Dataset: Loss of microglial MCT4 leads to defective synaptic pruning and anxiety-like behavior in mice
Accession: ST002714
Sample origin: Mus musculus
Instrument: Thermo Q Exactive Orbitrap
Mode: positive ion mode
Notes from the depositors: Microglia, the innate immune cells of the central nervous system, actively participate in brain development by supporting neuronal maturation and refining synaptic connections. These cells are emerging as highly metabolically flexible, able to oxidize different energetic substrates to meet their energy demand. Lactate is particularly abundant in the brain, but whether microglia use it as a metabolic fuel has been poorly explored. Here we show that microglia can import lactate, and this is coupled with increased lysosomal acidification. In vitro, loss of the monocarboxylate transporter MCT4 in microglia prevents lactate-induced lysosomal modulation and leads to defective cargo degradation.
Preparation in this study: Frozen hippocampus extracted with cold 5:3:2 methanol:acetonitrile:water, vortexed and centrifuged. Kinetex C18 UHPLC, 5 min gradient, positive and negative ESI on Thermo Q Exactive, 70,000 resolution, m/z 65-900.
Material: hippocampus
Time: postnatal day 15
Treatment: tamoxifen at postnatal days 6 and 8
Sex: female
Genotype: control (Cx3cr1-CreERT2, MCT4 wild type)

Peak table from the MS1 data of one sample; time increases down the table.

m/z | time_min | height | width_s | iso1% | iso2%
224.128 | 1.65 | 3.7e5 | 10 | 13 | -
182.977 | 1.65 | 1.0e5 | 5 | - | -
136.076 | 1.65 | 3.2e4 | 5 | - | -
197.993 | 1.65 | 3.0e4 | 4 | - | -
127.112 | 1.65 | 2.8e4 | 6 | - | -
197.118 | 1.65 | 2.4e4 | 3 | - | -
215.016 | 1.66 | 1.2e5 | 4 | - | -
287.980 | 1.66 | 1.0e5 | 4 | - | -
226.016 | 1.66 | 4.2e4 | 6 | - | -
166.991 | 1.66 | 4.1e4 | 1 | - | -
131.969 | 1.66 | 4.0e4 | 5 | - | -
158.045 | 1.66 | 3.9e4 | 3 | - | -
366.865 | 1.66 | 3.6e4 | 2 | - | -
153.033 | 1.66 | 2.8e4 | 5 | - | -
184.986 | 1.66 | 3.8e5 | 56 | - | -
305.098 | 1.66 | 2.1e5 | 2 | - | -
154.983 | 1.66 | 1.7e5 | 9 | - | -
98.515 | 1.66 | 1.5e5 | 7 | - | -
322.077 | 1.66 | 1.4e5 | 2 | - | -
133.975 | 1.66 | 9.9e4 | 8 | - | -
173.001 | 1.66 | 5.0e4 | 17 | - | -
344.059 | 1.66 | 4.9e4 | 1 | - | -
608.089 | 1.66 | 4.9e4 | 26 | - | -
125.060 | 1.66 | 4.7e4 | 6 | - | -
187.964 | 1.66 | 4.6e4 | 5 | - | -
128.019 | 1.66 | 3.9e4 | 4 | - | -
129.959 | 1.66 | 3.1e4 | 4 | - | -
68.993 | 1.67 | 3.1e5 | 3 | - | -
327.080 | 1.67 | 9.3e4 | 2 | - | -
384.115 | 1.67 | 6.6e4 | 2 | - | -
200.526 | 1.67 | 6.3e4 | 1 | - | -
146.165 | 1.67 | 3.4e4 | 2 | - | -
144.066 | 1.67 | 3.1e4 | 3 | - | -
100.513 | 1.67 | 2.4e4 | 2 | - | -
135.044 | 1.68 | 5.4e4 | 1 | - | -
183.982 | 1.68 | 4.6e4 | 15 | - | -
211.132 | 1.68 | 3.9e4 | 5 | - | -
110.016 | 1.68 | 2.2e5 | 14 | - | -
85.065 | 1.68 | 6.7e4 | 53 | - | -
123.117 | 1.68 | 3.9e4 | 10 | - | -
122.964 | 1.68 | 3.0e4 | 2 | - | -
213.185 | 1.68 | 3.0e4 | 4 | - | -
329.918 | 1.68 | 2.8e4 | 2 | - | -
112.956 | 1.68 | 2.6e4 | 2 | - | -
228.232 | 1.68 | 2.6e4 | 4 | - | -
208.133 | 1.69 | 2.7e5 | 2 | - | -
247.167 | 1.69 | 1.5e5 | 2 | - | -
173.079 | 1.69 | 7.6e4 | 4 | - | -
97.040 | 1.69 | 3.1e4 | 5 | - | -
68.993 | 1.69 | 3.8e5 | 2 | - | -
189.124 | 1.69 | 2.0e5 | 2 | - | -
178.123 | 1.69 | 7.4e4 | 2 | - | -
107.518 | 1.69 | 7.0e4 | 9 | - | -
115.017 | 1.69 | 3.5e4 | 2 | - | -
173.960 | 1.69 | 3.1e4 | 3 | - | -
247.129 | 1.70 | 1.4e5 | 1 | - | -
217.105 | 1.70 | 6.4e4 | 3 | - | -
284.207 | 1.71 | 7.9e5 | 1 | - | -
298.186 | 1.71 | 5.9e5 | 1 | - | -
270.155 | 1.71 | 3.7e5 | 1 | - | -
229.155 | 1.71 | 3.6e5 | 1 | - | -
136.062 | 1.71 | 3.0e5 | 1 | - | -
183.986 | 1.71 | 1.8e5 | 2 | - | -
136.112 | 1.71 | 1.2e5 | 8 | - | -
235.118 | 1.71 | 1.0e5 | 1 | - | -
125.071 | 1.71 | 8.8e4 | 23 | - | -
100.112 | 1.71 | 8.7e4 | 6 | - | -
127.967 | 1.71 | 7.4e4 | 9 | - | -
89.060 | 1.71 | 6.9e4 | 10 | - | -
144.081 | 1.72 | 5.6e5 | 1 | - | -
159.092 | 1.72 | 5.2e5 | 1 | - | -
171.149 | 1.72 | 4.8e5 | 69 | - | -
118.065 | 1.72 | 4.5e5 | 2 | - | -
253.128 | 1.72 | 4.1e5 | 2 | - | -
132.081 | 1.72 | 3.5e5 | 1 | - | -
261.145 | 1.72 | 2.6e5 | 2 | - | -
209.946 | 1.72 | 2.0e5 | 9 | - | -
181.988 | 1.72 | 1.8e5 | 50 | - | -
122.097 | 1.72 | 1.5e5 | 12 | - | -
295.166 | 1.72 | 1.1e5 | 1 | - | -
123.081 | 1.72 | 1.0e5 | 68 | - | -
115.075 | 1.72 | 1.0e5 | 70 | - | -
107.070 | 1.72 | 9.6e4 | 69 | - | -
116.524 | 1.72 | 7.4e4 | 9 | - | -
86.097 | 1.72 | 7.2e4 | 3 | - | -
145.036 | 1.72 | 7.0e4 | 3 | - | -
150.128 | 1.72 | 7.6e5 | 3 | 11 | -
113.017 | 1.72 | 2.3e5 | 10 | - | -
231.171 | 1.72 | 2.3e5 | 2 | - | -
112.520 | 1.72 | 1.1e5 | 6 | - | -
143.072 | 1.72 | 9.0e4 | 2 | - | -
201.991 | 1.72 | 6.0e4 | 5 | - | -
319.137 | 1.73 | 7.7e5 | 1 | - | -
342.213 | 1.73 | 3.0e5 | 1 | - | -
91.006 | 1.73 | 1.1e5 | 10 | - | -
90.005 | 1.73 | 1.0e5 | 6 | - | -
148.112 | 1.73 | 8.0e4 | 1 | - | -
114.017 | 1.73 | 7.3e4 | 7 | - | -
363.163 | 1.73 | 6.0e5 | 1 | - | -
327.202 | 1.73 | 5.9e5 | 1 | - | -
154.996 | 1.73 | 3.2e5 | 9 | - | -
200.996 | 1.73 | 3.0e5 | 8 | - | -
328.916 | 1.73 | 3.0e5 | 10 | - | -
111.985 | 1.73 | 2.9e5 | 10 | - | -
140.986 | 1.73 | 1.9e5 | 13 | - | -
186.981 | 1.73 | 1.5e5 | 55 | - | -
120.081 | 1.73 | 1.3e5 | 3 | - | -
174.999 | 1.73 | 1.3e5 | 6 | - | -
229.137 | 1.73 | 1.1e5 | 2 | - | -
150.996 | 1.73 | 8.9e4 | 9 | - | -
113.007 | 1.73 | 8.7e4 | 11 | - | -
157.029 | 1.73 | 6.9e4 | 6 | - | -
199.181 | 1.73 | 5.6e4 | 20 | - | -
94.045 | 1.74 | 8.0e5 | 11 | - | -
104.030 | 1.74 | 5.2e5 | 21 | - | -
157.989 | 1.74 | 4.4e5 | 10 | - | -
141.984 | 1.74 | 3.8e5 | 13 | - | -
154.997 | 1.74 | 3.5e5 | 9 | - | -
111.541 | 1.74 | 3.3e5 | 4 | - | -
113.071 | 1.74 | 3.0e5 | 17 | - | -
212.012 | 1.74 | 2.3e5 | 9 | - | -
157.084 | 1.74 | 1.9e5 | 1 | - | -
171.035 | 1.74 | 1.8e5 | 7 | - | -
96.961 | 1.74 | 1.7e5 | 52 | - | -
95.044 | 1.74 | 1.4e5 | 7 | - | -
94.546 | 1.74 | 1.0e5 | 8 | - | -
110.028 | 1.74 | 8.9e4 | 9 | - | -
73.532 | 1.74 | 7.6e4 | 4 | - | -
167.107 | 1.74 | 6.6e4 | 7 | - | -
88.509 | 1.74 | 5.5e5 | 7 | - | -
90.009 | 1.74 | 4.9e5 | 9 | - | -
163.133 | 1.74 | 4.2e5 | 69 | - | -
195.994 | 1.74 | 2.6e5 | 13 | - | -
90.507 | 1.74 | 2.3e5 | 10 | - | -
90.007 | 1.74 | 2.1e5 | 7 | - | -
225.110 | 1.74 | 1.7e5 | 3 | - | -
110.012 | 1.74 | 8.7e4 | 5 | - | -
99.081 | 1.74 | 8.2e4 | 3 | - | -
135.992 | 1.74 | 7.3e4 | 9 | - | -
110.016 | 1.75 | 5.2e5 | 6 | - | -
446.260 | 1.75 | 4.6e5 | 1 | - | -
520.334 | 1.75 | 2.9e5 | 2 | - | -
108.023 | 1.75 | 7.5e4 | 7 | - | -
124.040 | 1.75 | 7.1e4 | 14 | - | -
490.286 | 1.75 | 2.4e5 | 1 | - | -
124.087 | 1.75 | 1.9e5 | 8 | - | -
89.008 | 1.75 | 1.2e5 | 9 | - | -
68.993 | 1.76 | 5.7e5 | 5 | - | -
114.091 | 1.76 | 3.9e5 | 3 | - | -
169.978 | 1.76 | 6.4e5 | 10 | - | -
110.023 | 1.76 | 4.7e5 | 7 | - | -
158.986 | 1.76 | 4.3e5 | 9 | - | -
153.994 | 1.76 | 4.2e5 | 9 | - | -
185.115 | 1.76 | 3.7e5 | 13 | - | -
155.987 | 1.76 | 3.4e5 | 9 | - | -
167.999 | 1.76 | 3.1e5 | 10 | - | -
110.025 | 1.76 | 2.5e5 | 9 | - | -
159.084 | 1.76 | 2.0e5 | 8 | - | -
143.011 | 1.76 | 1.6e5 | 8 | - | -
778.555 | 1.76 | 1.3e5 | 3 | - | -
183.986 | 1.76 | 1.2e5 | 5 | - | -
182.977 | 1.76 | 1.2e5 | 12 | - | -
174.128 | 1.76 | 7.6e4 | 3 | - | -
169.006 | 1.76 | 6.1e4 | 10 | - | -
212.144 | 1.77 | 5.8e5 | 73 | - | -
208.040 | 1.77 | 4.9e5 | 8 | - | -
178.991 | 1.77 | 1.6e5 | 11 | - | -
164.067 | 1.77 | 1.5e5 | 8 | - | -
112.520 | 1.77 | 1.3e5 | 2 | - | -
149.024 | 1.77 | 1.2e5 | 3 | - | -
137.000 | 1.77 | 1.1e5 | 8 | - | -
183.102 | 1.77 | 1.1e5 | 2 | - | -
165.983 | 1.77 | 9.4e4 | 9 | - | -
89.503 | 1.77 | 9.4e4 | 7 | - | -
119.014 | 1.77 | 7.3e4 | 7 | - | -
176.144 | 1.77 | 2.9e5 | 4 | - | -
239.175 | 1.77 | 2.1e5 | 4 | - | -
130.522 | 1.77 | 2.0e5 | 9 | - | -
123.046 | 1.77 | 9.3e4 | 5 | - | -
251.125 | 1.77 | 7.1e4 | 1 | - | -
166.991 | 1.77 | 7.0e4 | 4 | - | -
260.186 | 1.78 | 5.3e5 | 1 | - | -
109.524 | 1.78 | 4.4e5 | 9 | - | -
102.091 | 1.78 | 2.2e5 | 3 | - | -
118.032 | 1.78 | 1.8e5 | 4 | - | -
74.097 | 1.78 | 1.8e5 | 11 | - | -
124.544 | 1.78 | 1.7e5 | 8 | - | -
103.037 | 1.78 | 9.1e4 | 2 | - | -
195.020 | 1.78 | 8.5e4 | 5 | - | -
132.035 | 1.78 | 8.0e4 | 3 | - | -
178.159 | 1.78 | 7.0e4 | 2 | - | -
85.067 | 1.78 | 6.3e4 | 2 | - | -
124.059 | 1.78 | 6.0e4 | 5 | - | -
80.050 | 1.78 | 5.7e4 | 6 | - | -
215.980 | 1.79 | 2.3e5 | 5 | - | -
119.523 | 1.79 | 1.1e5 | 4 | - | -
192.023 | 1.79 | 4.2e4 | 4 | - | -
123.049 | 1.79 | 6.0e5 | 8 | - | -
88.509 | 1.79 | 4.7e5 | 4 | - | -
171.100 | 1.79 | 2.9e5 | 4 | - | -
778.268 | 1.79 | 1.0e5 | 2 | - | -
83.051 | 1.79 | 9.5e4 | 4 | - | -
681.362 | 1.79 | 8.1e4 | 1 | - | -
141.014 | 1.79 | 7.1e4 | 5 | - | -
172.153 | 1.79 | 6.5e4 | 4 | - | -
355.876 | 1.79 | 6.2e4 | 3 | - | -
81.070 | 1.79 | 5.2e4 | 2 | - | -
173.079 | 1.79 | 5.2e4 | 5 | - | -
76.076 | 1.79 | 3.4e4 | 4 | - | -
198.128 | 1.80 | 7.5e5 | 2 | 12 | -
204.106 | 1.80 | 4.3e5 | 1 | - | -
778.699 | 1.80 | 1.5e5 | 2 | - | -
119.026 | 1.80 | 1.1e5 | 9 | - | -
91.505 | 1.80 | 1.1e5 | 8 | - | -
73.532 | 1.80 | 6.2e4 | 4 | - | -
128.071 | 1.80 | 5.7e4 | 3 | - | -
114.558 | 1.80 | 4.5e4 | 7 | - | -
101.984 | 1.80 | 4.0e4 | 2 | - | -
138.991 | 1.80 | 3.9e4 | 3 | - | -
321.131 | 1.80 | 3.6e5 | 2 | - | -
299.149 | 1.80 | 2.5e5 | 2 | - | -
468.309 | 1.80 | 6.6e4 | 4 | - | -
94.065 | 1.80 | 5.1e4 | 7 | - | -
67.996 | 1.80 | 5.0e4 | 3 | - | -
89.001 | 1.80 | 4.8e4 | 3 | - | -
123.545 | 1.80 | 4.8e4 | 3 | - | -
119.086 | 1.80 | 4.6e4 | 4 | - | -
135.081 | 1.81 | 1.7e5 | 2 | - | -
167.982 | 1.81 | 3.9e4 | 2 | - | -
615.405 | 1.81 | 6.4e5 | 2 | 33 | -
194.115 | 1.81 | 5.8e5 | 1 | - | -
172.133 | 1.81 | 4.8e5 | 2 | - | -
335.165 | 1.81 | 4.1e5 | 1 | - | -
218.064 | 1.81 | 1.1e5 | 1 | - | -
169.086 | 1.81 | 8.4e4 | 3 | - | -
99.044 | 1.81 | 4.3e4 | 3 | - | -
119.037 | 1.81 | 4.0e4 | 2 | - | -
209.154 | 1.81 | 3.4e4 | 6 | - | -
213.142 | 1.82 | 4.9e5 | 4 | - | -
223.989 | 1.82 | 4.5e5 | 12 | - | -
111.522 | 1.82 | 3.0e5 | 8 | - | -
199.015 | 1.82 | 2.0e5 | 9 | - | -
132.035 | 1.82 | 1.4e5 | 2 | - | -
112.520 | 1.82 | 1.0e5 | 2 | - | -
157.006 | 1.82 | 8.5e4 | 6 | - | -
109.101 | 1.82 | 8.3e4 | 2 | - | -
202.159 | 1.82 | 6.9e4 | 5 | - | -
140.068 | 1.82 | 6.0e4 | 4 | - | -
302.306 | 1.82 | 5.9e4 | 3 | - | -
121.101 | 1.82 | 5.2e4 | 3 | - | -
107.086 | 1.82 | 4.3e4 | 2 | - | -
86.097 | 1.82 | 4.0e4 | 3 | - | -
143.981 | 1.82 | 3.8e4 | 3 | - | -
187.127 | 1.82 | 3.6e4 | 3 | - | -
69.045 | 1.82 | 8.0e5 | 14 | - | -
180.045 | 1.82 | 7.4e5 | 8 | 5 | -
213.983 | 1.82 | 5.6e5 | 9 | - | -
68.993 | 1.82 | 5.4e5 | 2 | - | -
132.531 | 1.82 | 4.3e5 | 9 | - | -
186.131 | 1.82 | 3.9e5 | 7 | - | -
194.022 | 1.82 | 3.6e5 | 8 | - | -
180.022 | 1.82 | 2.7e5 | 6 | - | -
181.015 | 1.82 | 2.6e5 | 10 | - | -
205.017 | 1.82 | 2.3e5 | 7 | - | -
116.107 | 1.82 | 2.2e5 | 5 | - | -
81.045 | 1.82 | 2.2e5 | 11 | - | -
131.035 | 1.82 | 1.8e5 | 9 | - | -
182.982 | 1.82 | 1.3e5 | 3 | - | -
129.536 | 1.82 | 1.3e5 | 9 | - | -
274.274 | 1.82 | 1.3e5 | 6 | - | -
404.222 | 1.82 | 1.2e5 | 2 | - | -
183.010 | 1.82 | 1.1e5 | 10 | - | -
179.014 | 1.82 | 1.0e5 | 7 | - | -
222.017 | 1.82 | 8.5e4 | 3 | - | -
117.066 | 1.82 | 8.1e4 | 14 | - | -
288.641 | 1.82 | 6.6e4 | 3 | - | -
104.107 | 1.82 | 5.7e4 | 8 | - | -
223.181 | 1.82 | 5.6e4 | 6 | - | -
411.264 | 1.82 | 5.3e4 | 5 | - | -
568.340 | 1.82 | 5.3e4 | 2 | - | -
176.056 | 1.82 | 4.8e4 | 7 | - | -
195.138 | 1.82 | 4.8e4 | 6 | - | -
95.086 | 1.82 | 4.3e4 | 5 | - | -
202.126 | 1.82 | 4.3e4 | 7 | - | -
123.551 | 1.82 | 3.9e4 | 3 | - | -
137.096 | 1.82 | 3.8e4 | 2 | - | -
168.999 | 1.82 | 3.4e4 | 3 | - | -
164.136 | 1.82 | 3.1e4 | 3 | - | -
110.116 | 1.82 | 3.0e4 | 2 | - | -
372.244 | 1.83 | 2.0e5 | 2 | - | -
273.167 | 1.83 | 9.7e4 | 1 | - | -
162.575 | 1.83 | 8.8e4 | 3 | - | -
115.077 | 1.83 | 8.8e4 | 2 | - | -
163.991 | 1.83 | 7.9e4 | 7 | - | -
480.309 | 1.83 | 7.0e4 | 3 | - | -
139.998 | 1.83 | 5.2e4 | 3 | - | -
110.030 | 1.83 | 4.8e4 | 4 | - | -
116.053 | 1.83 | 4.0e4 | 6 | - | -
353.145 | 1.83 | 3.1e4 | 4 | - | -
90.507 | 1.83 | 1.6e5 | 1 | - | -
296.147 | 1.83 | 1.3e5 | 2 | - | -
194.118 | 1.83 | 1.3e5 | 3 | - | -
207.018 | 1.83 | 7.8e4 | 7 | - | -
102.038 | 1.83 | 6.6e4 | 2 | - | -
303.059 | 1.83 | 6.2e4 | 3 | - | -
478.330 | 1.83 | 6.0e4 | 6 | - | -
454.293 | 1.83 | 5.3e4 | 7 | - | -
89.060 | 1.83 | 2.8e4 | 1 | - | -
408.759 | 1.84 | 1.2e5 | 8 | - | -
310.162 | 1.84 | 8.7e4 | 6 | - | -
422.762 | 1.84 | 4.7e4 | 6 | - | -
390.206 | 1.85 | 1.2e5 | 1 | - | -
190.958 | 1.85 | 6.1e4 | 8 | - | -
884.544 | 1.85 | 3.7e4 | 5 | - | -
397.325 | 1.85 | 3.1e4 | 5 | - | -
81.070 | 1.85 | 3.0e4 | 4 | - | -
354.932 | 1.85 | 2.9e4 | 3 | - | -
218.121 | 1.85 | 6.1e4 | 1 | - | -
89.506 | 1.86 | 2.1e5 | 1 | - | -
84.508 | 1.86 | 8.7e4 | 4 | - | -
443.756 | 1.86 | 5.4e4 | 3 | - | -
332.244 | 1.86 | 5.4e4 | 1 | - | -
103.956 | 1.86 | 4.5e4 | 5 | - | -
744.554 | 1.86 | 4.0e4 | 7 | - | -
136.076 | 1.86 | 3.8e4 | 3 | - | -
119.014 | 1.86 | 3.1e4 | 2 | - | -
420.283 | 1.86 | 2.8e4 | 5 | - | -
97.065 | 1.86 | 2.7e4 | 2 | - | -
430.748 | 1.86 | 1.8e5 | 7 | 64 | -
190.072 | 1.86 | 1.6e5 | 2 | - | -
464.314 | 1.86 | 1.2e5 | 3 | 36 | -
115.077 | 1.86 | 8.6e4 | 4 | - | -
830.569 | 1.86 | 6.0e4 | 8 | 61 | -
112.021 | 1.86 | 5.7e4 | 4 | - | -
401.748 | 1.86 | 3.9e4 | 4 | - | -
423.264 | 1.86 | 3.9e4 | 6 | - | -
209.013 | 1.86 | 3.0e4 | 3 | - | -
221.994 | 1.86 | 2.9e4 | 5 | - | -
299.633 | 1.87 | 2.4e5 | 2 | 35 | -
399.770 | 1.87 | 2.1e5 | 5 | 34 | -
438.298 | 1.87 | 1.7e5 | 6 | - | -
95.060 | 1.87 | 1.6e5 | 9 | - | -
97.076 | 1.87 | 1.5e5 | 7 | - | -
332.331 | 1.87 | 1.4e5 | 6 | 27 | -
406.747 | 1.87 | 1.2e5 | 6 | - | -
410.762 | 1.87 | 1.2e5 | 3 | - | -
420.764 | 1.87 | 1.1e5 | 3 | 77 | -
288.217 | 1.87 | 1.0e5 | 1 | - | -
426.358 | 1.87 | 9.7e4 | 5 | 35 | -
274.625 | 1.87 | 9.4e4 | 3 | 26 | -
516.306 | 1.87 | 5.9e4 | 2 | - | -
291.647 | 1.87 | 5.1e4 | 2 | - | -
398.762 | 1.87 | 5.0e4 | 2 | - | -
132.056 | 1.87 | 4.8e4 | 3 | - | -
503.297 | 1.87 | 4.6e4 | 7 | - | -
126.022 | 1.87 | 4.0e4 | 7 | - | -
224.988 | 1.87 | 3.8e4 | 4 | - | -
229.142 | 1.87 | 3.6e4 | 3 | - | -
132.066 | 1.87 | 2.8e4 | 2 | - | -
133.064 | 1.87 | 2.7e4 | 6 | - | -
139.112 | 1.87 | 2.5e4 | 5 | - | -
494.324 | 1.87 | 4.8e5 | 3 | 25 | -
526.293 | 1.87 | 3.8e5 | 3 | 27 | -
524.371 | 1.87 | 3.4e5 | 7 | 29 | 7
393.740 | 1.87 | 2.9e5 | 7 | - | -
419.250 | 1.87 | 2.6e5 | 5 | - | -
431.756 | 1.87 | 1.6e5 | 3 | 56 | -
804.553 | 1.87 | 1.5e5 | 6 | 47 | -
102.066 | 1.87 | 1.3e5 | 9 | - | -
566.322 | 1.87 | 1.1e5 | 2 | - | -
522.356 | 1.87 | 1.0e5 | 6 | - | -
756.553 | 1.87 | 9.6e4 | 6 | - | -
290.610 | 1.87 | 9.6e4 | 6 | - | -
216.142 | 1.87 | 8.6e4 | 6 | - | -
497.343 | 1.87 | 7.6e4 | 6 | - | -
748.529 | 1.87 | 7.4e4 | 7 | - | -
132.035 | 1.87 | 7.0e4 | 3 | - | -
419.752 | 1.87 | 6.4e4 | 8 | - | -
414.254 | 1.87 | 5.8e4 | 4 | - | -
755.541 | 1.87 | 5.4e4 | 6 | - | -
428.374 | 1.87 | 4.8e4 | 2 | - | -
230.248 | 1.87 | 4.0e4 | 7 | - | -
428.771 | 1.87 | 3.9e4 | 6 | - | -
133.033 | 1.87 | 3.8e4 | 2 | - | -
128.071 | 1.87 | 3.6e4 | 3 | - | -
143.981 | 1.87 | 3.3e4 | 2 | - | -
386.256 | 1.87 | 3.1e4 | 5 | - | -
790.540 | 1.87 | 2.8e4 | 6 | - | -
66.034 | 1.87 | 2.5e4 | 3 | - | -
127.112 | 1.87 | 2.3e4 | 3 | - | -
257.222 | 1.88 | 4.6e5 | 1 | - | -
110.017 | 1.88 | 2.1e5 | 2 | - | -
415.262 | 1.88 | 1.5e5 | 7 | 48 | -
141.103 | 1.88 | 4.8e4 | 1 | - | -
391.285 | 1.88 | 2.9e4 | 3 | - | -
255.232 | 1.88 | 1.9e4 | 3 | - | -
421.771 | 1.88 | 6.8e4 | 5 | - | -
86.951 | 1.88 | 6.0e4 | 3 | - | -
155.143 | 1.88 | 5.7e4 | 10 | - | -
407.261 | 1.88 | 4.9e4 | 2 | - | -
